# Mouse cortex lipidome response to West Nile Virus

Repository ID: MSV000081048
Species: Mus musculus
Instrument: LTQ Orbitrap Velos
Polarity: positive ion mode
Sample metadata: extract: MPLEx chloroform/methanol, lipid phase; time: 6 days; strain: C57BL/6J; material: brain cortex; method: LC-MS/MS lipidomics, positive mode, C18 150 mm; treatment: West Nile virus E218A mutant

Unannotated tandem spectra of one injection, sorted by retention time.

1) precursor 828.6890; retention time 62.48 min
M/Z|RA
116.8970|3
124.8728|3
137.1147|3
167.9788|5
184.0731|100
198.7726|3
370.1498|3
542.2484|3
546.9584|3
708.2055|3
740.6466|3
809.5614|3

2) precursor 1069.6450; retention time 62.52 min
M/Z|RA
91.0155|4
135.0224|4
253.9663|4
286.7536|4
295.7003|4
349.8130|4
441.2271|4
463.3104|4
493.5518|4
603.0059|4
788.3300|9
789.3383|11
843.3948|7
844.3947|37
845.3986|74
899.4902|6
900.4570|40
901.4615|100
956.5272|22
957.5242|99
1013.5881|20
1057.0171|4

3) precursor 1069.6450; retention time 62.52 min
M/Z|RA
956.5802|5
957.5131|16
1012.7434|20
1013.5800|100
1014.5603|2

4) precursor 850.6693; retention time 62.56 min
M/Z|RA
184.0734|1
484.3243|1
688.6223|1
850.6747|100

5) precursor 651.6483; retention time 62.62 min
M/Z|RA
341.3464|4
342.3925|5
368.0046|2
593.7086|13
594.6212|100
622.9144|3
632.7037|3
634.5792|27

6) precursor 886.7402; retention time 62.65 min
M/Z|RA
103.8560|4
171.1796|3
184.0733|5
188.8443|3
225.2375|4
229.7648|4
247.2393|5
252.2672|14
264.2682|100
282.2789|7
287.1963|5
424.9322|4
471.6859|4
486.0759|4
618.6151|10
630.6172|43
632.6144|7
648.6290|11
678.1587|5
832.8580|4

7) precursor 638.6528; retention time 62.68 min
M/Z|RA
284.2750|2
312.2569|3
451.9568|4
462.5229|2
512.6924|3
523.4556|5
524.4041|4
531.7055|3
577.4975|4
581.2797|5
582.3825|9
593.5930|82
594.7282|6
595.6973|5
616.7542|2
620.6964|100
621.6840|11
630.0539|3

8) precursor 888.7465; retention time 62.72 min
M/Z|RA
302.9980|4
313.0859|4
340.8153|8
466.5187|17
469.7669|10
494.0824|3
508.3936|12
576.4332|7
606.6191|8
628.7120|6
649.7898|7
650.7504|10
747.1779|4
810.7993|10
812.6904|100
813.7472|19
830.8688|16
850.7333|12
851.7268|21
852.9158|18
859.3175|8
870.9397|21

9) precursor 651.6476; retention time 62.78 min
M/Z|RA
169.1453|3
173.0897|3
193.1109|3
223.1116|3
225.1946|3
249.2278|3
283.2274|7
341.3906|14
349.7769|3
367.1643|3
386.3573|4
427.2888|3
542.0258|3
593.5085|3
605.7277|3
620.7195|7
621.7396|33
623.8383|3
631.5829|15
632.5649|4
633.7434|100
634.4482|3

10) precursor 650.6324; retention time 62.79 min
M/Z|RA
264.2292|3
265.2742|7
266.2493|3
283.2779|6
385.4236|3
386.3673|2
427.4430|3
620.6625|21
630.6207|2
632.6021|100
650.6236|15

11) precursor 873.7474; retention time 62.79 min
M/Z|RA
124.9996|7
184.0730|100
185.0767|30
186.0774|18

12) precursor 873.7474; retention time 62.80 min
M/Z|RA
183.9848|6
466.2688|16
467.3818|6
507.2658|17
563.4405|5
571.4720|6
592.4246|5
603.6448|4
660.5424|7
688.9760|10
738.6516|5
754.5654|12
779.4504|8
794.8538|11
813.5446|12
817.6173|7
833.1230|5
843.5736|7
844.9495|4
854.9948|7
855.9507|13
873.7435|100

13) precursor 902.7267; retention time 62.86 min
M/Z|RA
308.2814|1
521.4185|2
583.3090|2
591.7028|1
600.7657|1
622.2860|2
629.6528|1
641.6193|2
658.2792|2
716.9146|3
779.7524|3
810.7388|1
815.7072|2
827.6678|2
828.8745|2
842.5526|5
843.6838|3
845.1094|2
859.9258|1
884.6909|10
885.8185|4
902.7333|100

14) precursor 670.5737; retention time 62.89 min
M/Z|RA
284.9907|7
429.4626|5
452.6752|7
470.9525|5
523.6261|7
529.8464|5
533.6968|6
546.1989|9
548.6515|5
563.4191|6
572.3481|7
587.6200|11
596.8537|5
610.3865|5
622.7682|5
625.7286|22
627.6239|8
634.7549|11
651.7903|10
652.6810|100
653.3489|12
657.3146|7

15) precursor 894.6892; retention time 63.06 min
M/Z|RA
184.0332|100
385.3124|15
445.4685|21
458.2424|29
476.3987|19
528.4296|27
604.7663|23
703.7208|25
714.8202|29
731.7185|26
738.6599|30
743.7068|25
761.4828|22
770.4496|19
771.0615|18
786.5386|15
835.5544|42
837.4740|19
850.7673|24
851.6659|16
875.8657|32
876.7704|38

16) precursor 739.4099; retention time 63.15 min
M/Z|RA
224.8796|5
263.7139|4
314.1233|5
316.3951|21
343.2717|12
411.2608|25
428.3025|18
451.5027|28
459.5271|23
505.3837|10
529.8647|31
532.2291|17
537.2076|15
558.8286|11
561.6878|21
587.6024|4
592.5103|19
656.8466|20
683.9020|11
700.9829|7
721.7992|100
722.7096|43

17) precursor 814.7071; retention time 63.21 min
M/Z|RA
120.9660|9
125.0000|4
164.0078|12
184.0730|100
185.0779|4
199.1717|3
207.9973|14
209.9979|3
226.7793|3
264.2673|7
265.2691|4
266.0558|3
266.2781|4
651.5284|4
673.5148|25
682.6116|3
783.2144|3
799.6440|3

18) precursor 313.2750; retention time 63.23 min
M/Z|RA
67.0893|2
95.0644|27
99.0633|3
111.1205|4
123.1135|20
125.1178|9
137.1232|15
139.1515|2
151.1377|7
163.0062|3
165.1451|2
221.2603|13
237.2020|2
239.2265|85
241.2309|3
257.2404|100
295.3545|3

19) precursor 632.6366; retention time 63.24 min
M/Z|RA
95.0855|2
121.1011|2
252.2684|13
253.2718|9
264.2684|100
265.2717|74
282.2790|27
283.2823|18
368.3885|3
369.3918|4
615.6269|5
632.6324|4

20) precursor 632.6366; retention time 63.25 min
M/Z|RA
264.2210|49
265.2260|39
282.1790|11
283.2506|8
368.3725|3
369.3984|5
603.6632|15
614.5305|3
615.6324|100
616.3027|3

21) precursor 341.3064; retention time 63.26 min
M/Z|RA
69.0963|2
109.0670|11
111.1227|10
137.1167|7
145.1475|6
151.1561|7
285.2548|100
300.0693|2
341.3049|51

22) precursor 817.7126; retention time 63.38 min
M/Z|RA
183.9803|100
184.9445|2
799.8427|16
817.7173|51

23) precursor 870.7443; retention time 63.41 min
M/Z|RA
183.9860|34
632.7350|15
650.6031|7
794.7086|100
795.3757|3
812.6584|56

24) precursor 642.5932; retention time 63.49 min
M/Z|RA
265.0826|6
267.3272|6
283.2367|5
290.1778|4
341.4242|6
371.8333|5
418.1876|6
439.6876|4
448.1559|5
472.4255|7
480.3923|5
527.8427|6
540.3972|4
552.1970|5
569.5981|4
570.2968|5
584.5759|13
586.5936|8
606.7720|15
623.6152|6
624.7599|100
625.7999|9

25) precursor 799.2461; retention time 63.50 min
M/Z|RA
264.1675|33
266.3131|34
295.0699|38
370.2565|13
442.4322|17
497.5990|26
547.7074|28
548.3623|22
564.5510|25
616.9434|34
618.8090|100
620.2158|73
620.9481|10
626.2894|27
634.7675|11
635.8822|64
636.7432|47
637.8433|23
743.6848|38
752.0308|25
757.5817|25
782.8934|42

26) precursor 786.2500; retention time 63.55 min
M/Z|RA
184.1380|13
191.2474|27
234.2742|13
585.7018|22
596.5138|8
602.6635|34
604.7431|28
605.5410|59
606.6864|28
621.6730|25
623.7551|23
625.6934|33
633.6456|20
646.6989|8
725.8838|7
726.9673|29
739.9568|17
743.5691|9
757.8938|8
764.4731|13
767.8228|100
768.6815|84

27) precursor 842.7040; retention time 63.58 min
M/Z|RA
518.5475|37
531.2822|15
576.9318|18
623.5878|15
631.6440|18
675.3683|14
678.7574|18
716.9601|35
720.1361|22
721.7406|15
731.2947|12
737.5851|12
744.6167|11
780.9548|19
783.5552|33
787.4442|30
796.7334|15
806.9443|18
810.4359|13
815.5919|13
824.5092|100
825.1780|31

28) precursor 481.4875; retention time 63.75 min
M/Z|RA
389.4541|4
405.4809|2
406.4458|9
407.4310|16
409.4636|3
425.4797|6
426.4236|51
427.4246|100

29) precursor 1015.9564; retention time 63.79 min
M/Z|RA
389.2398|15
403.2992|10
610.6414|13
628.5289|29
629.6134|60
630.6532|71
631.6155|47
635.4744|23
636.4822|21
651.7897|8
676.4668|8
680.0411|10
733.6873|9
734.5132|24
825.7552|11
880.6597|10
881.6833|13
913.8508|14
956.7506|16
996.9385|10
997.8558|100
998.6887|21

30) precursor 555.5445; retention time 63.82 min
M/Z|RA
147.0931|25
173.1970|33
225.2003|9
270.9759|20
303.7850|22
311.3360|23
358.2675|33
359.3290|36
395.2737|26
438.8255|92
447.5278|62
455.2939|28
491.3032|35
510.3565|24
512.0368|100
537.6433|74
538.4919|45
545.2895|22

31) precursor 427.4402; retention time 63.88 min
M/Z|RA
111.0925|41
215.1075|43
216.2034|67
224.2200|43
229.2176|50
230.2165|51
244.2306|66
245.1626|54
272.3044|46
273.2060|50
287.2266|58
300.3692|69
301.3485|61
314.3728|100
315.3005|67
323.3874|43
328.3841|58
329.3623|95
343.3829|93
357.4363|70
371.3983|52
407.4487|76

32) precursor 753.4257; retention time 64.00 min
M/Z|RA
357.3614|47
363.3627|15
379.4412|30
393.3660|26
425.3512|24
441.3458|8
459.8574|14
486.2037|18
496.4445|8
530.5891|10
557.4857|11
571.5329|11
583.7903|37
589.6980|68
601.5052|14
655.5011|18
667.7878|20
694.8922|22
699.7313|14
709.5908|100
735.7821|82
736.6990|49

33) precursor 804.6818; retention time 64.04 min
M/Z|RA
183.9847|100
341.2239|8
366.3035|18
395.2703|15
421.3591|12
520.3054|31
538.3170|67
550.5582|10
565.3768|8
599.3236|12
629.7111|9
648.4131|8
649.6088|8
651.6312|67
652.6279|10
663.6052|14
681.4641|9
706.6599|23
707.8334|16
745.5701|43
769.2852|11
786.7234|12

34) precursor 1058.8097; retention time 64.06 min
M/Z|RA
403.2408|16
426.7029|12
431.1367|28
432.2146|26
448.4435|17
456.4945|17
478.4010|12
651.6924|44
668.5513|12
676.4501|25
775.7579|14
776.6157|13
777.6208|19
801.9586|14
820.5992|11
873.0310|14
917.7960|19
998.6526|24
999.6212|21
1002.6956|16
1007.6562|23
1040.7747|100

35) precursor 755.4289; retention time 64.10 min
M/Z|RA
339.9880|20
340.9782|8
341.9471|19
361.3794|36
362.3519|20
363.4025|20
379.3320|100
380.3571|52
381.3748|73
398.4845|2
736.6381|4
737.7328|19
738.4067|59

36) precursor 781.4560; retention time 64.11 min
M/Z|RA
264.3129|17
266.2465|17
282.0999|37
339.0915|8
390.3400|6
392.2730|68
393.3700|100
487.4598|12
566.4277|4
589.6915|8
640.8060|27
651.5333|21
653.4336|22
667.5955|26
683.6270|37
722.5852|50
725.9248|12
738.7441|30
763.8629|87

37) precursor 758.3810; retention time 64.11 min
M/Z|RA
97.1015|4
172.0444|3
184.0729|59
281.0517|5
294.3141|6
299.0633|4
338.3645|3
339.2899|7
367.3199|67
369.3361|26
390.2751|5
392.2932|11
395.3490|7
423.4125|3
477.1656|3
499.1642|3
758.3822|100

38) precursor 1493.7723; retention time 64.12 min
M/Z|RA
337.3266|3
573.5004|2
597.4943|23
623.5586|23
847.5338|4
853.5499|5
871.4583|90
872.4067|3
873.5448|3
879.6027|5
895.4491|5
897.4764|100
898.2587|5
921.5190|5

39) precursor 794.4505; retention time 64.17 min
M/Z|RA
264.2607|61
282.3533|6
368.3595|3
400.1271|4
444.3078|2
545.6262|3
602.9186|2
614.0762|11
614.7264|100
616.5686|11
632.6964|46
653.6263|3
667.9371|2
696.7478|2
751.7550|3
782.5146|6
785.0461|5

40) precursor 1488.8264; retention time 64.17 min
M/Z|RA
713.7272|18
731.6451|29
757.5354|19
787.6367|17
794.4335|22
795.4133|22
834.5558|23
837.4856|23
865.2947|24
878.9669|39
882.7175|19
911.2601|17
914.5663|18
924.4031|27
1008.9703|79
1099.6716|20
1294.3258|50
1327.0050|45
1429.5557|88
1442.6691|37
1453.1199|30
1470.8223|100

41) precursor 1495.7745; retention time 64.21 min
M/Z|RA
311.3123|2
337.2341|2
597.5346|22
598.5133|21
599.5463|5
623.5440|22
624.5294|26
625.6254|5
848.6379|2
853.4841|3
854.4666|6
871.5079|79
872.4943|92
873.4969|21
879.6536|3
880.5885|5
896.7104|4
897.5221|78
898.4891|100
899.5032|23
921.5150|3
922.5056|3

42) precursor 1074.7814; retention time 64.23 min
M/Z|RA
368.9003|1
406.4033|2
414.3263|1
434.3631|1
446.6738|1
464.4106|2
471.4080|1
550.1311|2
568.3608|4
590.3044|1
724.6709|1
746.5922|7
764.6742|11
768.6642|2
790.5048|7
791.5908|1
849.7766|1
891.6199|1
999.0371|1
1016.6818|1
1056.7448|2
1074.7672|100

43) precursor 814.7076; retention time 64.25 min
M/Z|RA
95.0859|2
120.9661|14
124.9995|3
164.0079|17
184.0730|100
185.0763|4
207.9976|17
209.0002|3
284.2944|2
368.3270|3
424.3849|11
425.3910|8
437.1078|2
443.2519|3
487.2155|3
607.5550|4
629.5344|2
634.6522|3
651.5321|14
673.5148|44
771.4925|5

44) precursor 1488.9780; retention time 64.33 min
M/Z|RA
839.3329|13
840.4673|12
864.5737|8
875.4542|93
876.5588|42
884.4771|9
893.4712|100
894.5215|25
895.3665|15
914.4840|7
920.5713|10
1109.7164|7
1349.3484|12
1367.9866|9
1431.3046|11
1432.2390|8
1447.9847|13
1454.1937|14
1461.3154|8
1472.1161|15
1473.1119|32
1474.1852|10

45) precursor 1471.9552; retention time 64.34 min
M/Z|RA
574.6364|36
598.4993|21
599.5111|25
600.5201|25
601.6521|20
623.5714|48
624.5012|21
625.5171|19
847.4091|47
848.5701|85
849.5073|39
871.5203|45
872.4773|100
873.5400|89
874.5020|95
875.4230|36
897.5126|75
898.5477|96
899.4994|58
1133.6461|16
1429.0485|15
1454.1329|16

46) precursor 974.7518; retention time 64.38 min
M/Z|RA
588.4527|28
631.8556|41
634.5095|32
662.8051|46
665.5125|64
666.6768|47
718.6479|26
804.7026|33
806.1428|34
815.8359|26
829.1448|25
857.7002|40
862.3617|42
877.5685|23
913.9945|73
917.7146|83
918.4779|90
938.8583|37
956.2457|92
956.9403|100
957.6063|32
965.0409|38

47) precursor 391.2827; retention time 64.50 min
M/Z|RA
167.1281|4
223.1121|4
245.1914|2
261.1940|4
293.2484|5
294.2616|100
295.3473|9
334.2835|6

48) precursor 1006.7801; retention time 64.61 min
M/Z|RA
313.3019|2
341.2864|12
402.2784|7
428.2142|4
429.2024|3
430.3230|2
445.4198|3
458.3622|3
599.5658|18
627.5515|100
628.5817|4
822.8274|2
823.8351|7
921.8766|3
946.7493|3
947.5758|3
963.8044|3
988.0480|4
989.3182|7
990.0577|3

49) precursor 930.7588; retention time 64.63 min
M/Z|RA
277.1483|2
347.1097|2
552.3389|2
580.5431|2
651.5737|2
725.9512|3
810.7202|2
816.7485|3
822.9973|3
831.0728|2
845.5775|2
853.7975|2
857.0282|3
869.4514|3
870.7914|7
871.6659|5
873.1565|2
890.3999|2
893.7230|2
912.8051|16
921.5367|4
930.7474|100

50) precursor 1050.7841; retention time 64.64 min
M/Z|RA
302.3744|4
399.1899|11
424.3016|8
427.2503|6
443.3087|5
448.3642|6
526.4590|36
544.3107|15
631.7328|11
725.5474|13
746.6218|34
764.6636|100
765.7996|8
766.5222|19
793.2272|6
867.8820|15
990.9233|9
991.9102|7
994.5085|8
1016.0449|5
1019.1377|5
1032.9349|23

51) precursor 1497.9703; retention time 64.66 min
M/Z|RA
597.5221|16
598.6318|16
599.7153|28
600.5742|27
601.5254|15
623.6921|17
624.6281|17
625.5986|13
626.5455|21
871.3296|38
872.6125|41
873.6096|74
874.6005|77
875.6637|33
876.6539|13
896.6838|11
897.6002|46
898.4615|100
899.5157|68
900.5022|50
901.5123|18
924.5277|13

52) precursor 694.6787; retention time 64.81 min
M/Z|RA
297.2059|11
323.3189|9
385.3791|24
412.5040|19
438.4116|15
439.4855|8
506.9508|11
508.5288|14
579.7180|12
597.4589|14
618.8194|16
621.6020|66
623.4284|7
634.6909|14
636.6379|47
638.6631|10
649.6082|18
658.4303|11
659.6848|9
667.8340|7
676.5734|100
677.5927|68

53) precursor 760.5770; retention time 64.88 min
M/Z|RA
184.0133|100
364.2592|6
369.3684|20
392.2942|84
397.3496|3
448.3799|3
619.7008|2
741.8861|3
742.7041|15

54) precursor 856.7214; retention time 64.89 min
M/Z|RA
184.1832|3
307.2576|1
354.2617|2
387.1029|2
478.1829|4
488.5738|1
572.3153|5
573.2405|3
591.8124|2
671.5436|1
715.6075|3
716.3879|1
730.7346|3
769.6090|3
797.1310|1
802.7714|4
810.9242|3
820.9298|4
837.8616|15
838.9979|13
847.9933|4
856.7112|100

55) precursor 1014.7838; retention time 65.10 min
M/Z|RA
385.1613|3
403.2928|2
431.4046|3
532.6409|3
550.6428|4
607.5156|6
630.5288|100
631.5315|3
635.5918|2
996.6953|35

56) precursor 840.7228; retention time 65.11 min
M/Z|RA
208.0305|33
264.1831|17
341.3455|10
420.3470|10
462.8081|24
483.4987|12
524.4778|13
570.7975|15
635.8168|12
655.7152|65
660.6843|77
678.6655|49
699.7037|35
752.7903|27
753.9825|49
777.6255|44
781.7726|55
792.6494|12
797.7274|11
821.7196|18
822.9272|100
823.7981|26

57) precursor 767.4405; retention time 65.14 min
M/Z|RA
184.0213|19
255.0719|23
340.1946|38
347.1563|20
356.2467|31
409.0977|23
423.0440|23
483.2020|34
555.5312|51
587.7231|54
605.5316|49
626.6492|91
657.6259|30
669.3596|32
671.2708|22
709.9208|19
724.6101|21
734.4857|36
739.8931|57
748.6927|22
749.6747|49
750.4482|100

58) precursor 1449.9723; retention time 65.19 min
M/Z|RA
573.5704|18
575.6038|19
576.4773|33
601.6667|18
603.5744|21
625.5877|17
799.6215|16
822.5212|30
848.5869|64
849.5544|27
850.5951|72
871.5746|22
873.5422|24
874.5170|100
875.4979|58
876.5166|53
898.4128|16
1047.6930|16
1137.0306|18
1401.5585|18
1415.6180|23
1432.0161|21

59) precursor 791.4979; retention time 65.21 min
M/Z|RA
185.1119|3
264.2618|46
396.4524|4
408.4485|2
550.4581|3
600.6604|4
612.6525|100
614.7449|23
630.7096|38
634.3475|3
637.0087|2
651.7922|10
734.8625|3
761.6617|3
762.8641|2
774.5657|7

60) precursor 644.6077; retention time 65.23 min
M/Z|RA
262.2213|45
264.2829|22
265.1928|28
266.3001|15
276.2540|3
280.3174|5
293.1815|7
343.1239|3
380.3955|3
396.4213|6
459.5110|3
503.4680|3
531.3731|5
569.5791|3
583.8572|4
584.6471|9
586.5272|6
599.1956|3
609.6517|25
614.6101|12
626.6158|100
627.6181|30
